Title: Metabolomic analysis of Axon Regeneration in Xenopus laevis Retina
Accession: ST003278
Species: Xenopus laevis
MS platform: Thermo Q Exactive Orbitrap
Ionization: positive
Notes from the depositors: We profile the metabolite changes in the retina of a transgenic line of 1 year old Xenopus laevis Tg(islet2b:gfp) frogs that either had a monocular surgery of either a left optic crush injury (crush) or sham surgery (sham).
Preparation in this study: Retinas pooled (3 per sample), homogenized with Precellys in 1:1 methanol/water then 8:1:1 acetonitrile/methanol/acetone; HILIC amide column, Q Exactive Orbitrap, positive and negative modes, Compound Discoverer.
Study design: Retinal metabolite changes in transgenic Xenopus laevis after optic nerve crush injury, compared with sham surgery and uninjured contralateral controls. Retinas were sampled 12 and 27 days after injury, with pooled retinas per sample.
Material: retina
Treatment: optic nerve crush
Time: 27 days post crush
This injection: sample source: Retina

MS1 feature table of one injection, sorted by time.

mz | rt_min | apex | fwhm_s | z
136.1119 | 13.43 | 5.9e5 | 9 | -
214.2160 | 13.43 | 5.8e5 | 7 | -
117.1023 | 13.43 | 5.8e5 | 6 | -
326.2526 | 13.43 | 5.8e5 | 4 | -
354.2840 | 13.43 | 5.7e5 | 4 | -
321.1302 | 13.43 | 5.6e5 | 6 | -
183.1619 | 13.43 | 5.6e5 | 4 | -
729.4171 | 13.43 | 5.5e5 | 6 | -
242.2836 | 13.43 | 5.5e5 | 4 | -
108.0809 | 13.43 | 5.5e5 | 8 | -
150.1275 | 13.43 | 5.5e5 | 8 | -
479.0945 | 13.43 | 5.4e5 | 5 | -
625.3905 | 13.43 | 5.2e5 | 4 | 1
476.3052 | 13.43 | 5.1e5 | 4 | -
393.2082 | 13.43 | 5.0e5 | 4 | 1
129.1385 | 13.43 | 5.0e5 | 6 | -
94.0655 | 13.43 | 5.0e5 | 7 | -
322.1345 | 13.43 | 5.0e5 | 4 | -
437.2346 | 13.43 | 4.9e5 | 4 | -
752.5136 | 13.43 | 4.9e5 | 4 | 1
277.1043 | 13.43 | 4.9e5 | 9 | -
472.3620 | 13.43 | 4.9e5 | 4 | -
169.1696 | 13.43 | 4.9e5 | 6 | -
405.0523 | 13.43 | 4.8e5 | 4 | -
130.1225 | 13.43 | 4.7e5 | 9 | -
128.1433 | 13.43 | 4.6e5 | 6 | -
516.3880 | 13.43 | 4.5e5 | 4 | -
368.4241 | 13.43 | 4.4e5 | 4 | 1
425.2861 | 13.43 | 4.3e5 | 4 | -
277.0771 | 13.43 | 4.3e5 | 4 | -
202.1797 | 13.43 | 4.3e5 | 4 | -
372.2581 | 13.43 | 4.2e5 | 4 | -
103.9557 | 13.43 | 4.0e5 | 9 | -
87.0921 | 13.43 | 4.0e5 | 4 | -
90.0917 | 13.43 | 3.9e5 | 4 | -
329.1925 | 13.43 | 3.9e5 | 4 | -
449.2860 | 13.43 | 3.9e5 | 4 | -
278.2319 | 13.43 | 3.9e5 | 4 | -
157.1696 | 13.43 | 3.8e5 | 4 | -
165.1384 | 13.43 | 3.7e5 | 7 | -
511.0843 | 13.43 | 3.7e5 | 4 | -
560.4143 | 13.43 | 3.7e5 | 4 | -
101.1076 | 13.43 | 3.6e5 | 6 | -
271.1509 | 13.43 | 3.6e5 | 8 | -
796.5394 | 13.43 | 3.5e5 | 4 | 1
178.1222 | 13.43 | 3.4e5 | 4 | -
291.2156 | 13.43 | 3.4e5 | 4 | -
320.2885 | 13.43 | 3.4e5 | 5 | -
141.1019 | 13.43 | 3.3e5 | 4 | -
669.4168 | 13.43 | 3.3e5 | 4 | -
312.3617 | 13.43 | 3.3e5 | 9 | -
85.0765 | 13.43 | 3.1e5 | 7 | -
428.3359 | 13.43 | 3.1e5 | 4 | -
389.2497 | 13.43 | 3.1e5 | 5 | -
391.1921 | 13.43 | 3.1e5 | 4 | -
286.3096 | 13.43 | 3.1e5 | 4 | -
520.3314 | 13.43 | 3.0e5 | 4 | -
389.1766 | 13.43 | 2.9e5 | 4 | -
169.1332 | 13.43 | 2.9e5 | 8 | -
114.0663 | 13.43 | 2.8e5 | 4 | -
557.1779 | 13.43 | 2.8e5 | 4 | -
460.2749 | 13.43 | 2.8e5 | 4 | -
205.1906 | 13.43 | 2.8e5 | 6 | -
168.1128 | 13.43 | 2.8e5 | 6 | -
105.0425 | 13.55 | 3.0e6 | 4 | 1
332.3301 | 13.55 | 2.4e6 | 4 | 1
285.3337 | 13.55 | 2.3e6 | 4 | 1
102.1279 | 13.55 | 2.2e6 | 4 | 1
298.3096 | 13.55 | 2.2e6 | 4 | 1
83.0608 | 13.55 | 2.0e6 | 3 | 1
240.1799 | 13.55 | 1.7e6 | 4 | 1
144.9818 | 13.55 | 1.6e6 | 4 | 1
75.1003 | 13.55 | 1.6e6 | 4 | -
130.1588 | 13.55 | 1.5e6 | 4 | 1
196.2055 | 13.55 | 1.5e6 | 4 | 1
296.2423 | 13.55 | 1.4e6 | 4 | 1
282.3148 | 13.55 | 1.4e6 | 4 | 1
182.1899 | 13.55 | 1.4e6 | 4 | 1
125.1072 | 13.55 | 1.3e6 | 4 | 1
304.2990 | 13.55 | 1.3e6 | 4 | 1
256.2991 | 13.55 | 1.2e6 | 4 | 1
353.1442 | 13.55 | 1.2e6 | 4 | 1
111.0918 | 13.55 | 1.1e6 | 4 | 1
263.0881 | 13.55 | 1.1e6 | 4 | 1
308.2422 | 13.55 | 1.1e6 | 4 | 1
167.1539 | 13.55 | 1.1e6 | 4 | 1
146.1172 | 13.55 | 1.0e6 | 4 | -
576.4088 | 13.55 | 1.0e6 | 4 | 1
273.1664 | 13.55 | 1.0e6 | 4 | 1
620.4350 | 13.55 | 9.9e5 | 4 | 1
139.1227 | 13.55 | 9.5e5 | 3 | 1
300.3253 | 13.55 | 9.4e5 | 4 | 1
193.1332 | 13.55 | 9.2e5 | 4 | 1
79.9902 | 13.55 | 8.8e5 | 4 | -
100.1123 | 13.55 | 7.7e5 | 4 | 1
360.3614 | 13.55 | 7.5e5 | 4 | 1
336.2734 | 13.55 | 7.2e5 | 4 | 1
664.4610 | 13.55 | 7.2e5 | 4 | 1
118.1226 | 13.55 | 7.1e5 | 4 | -
488.3567 | 13.55 | 6.5e5 | 4 | 1
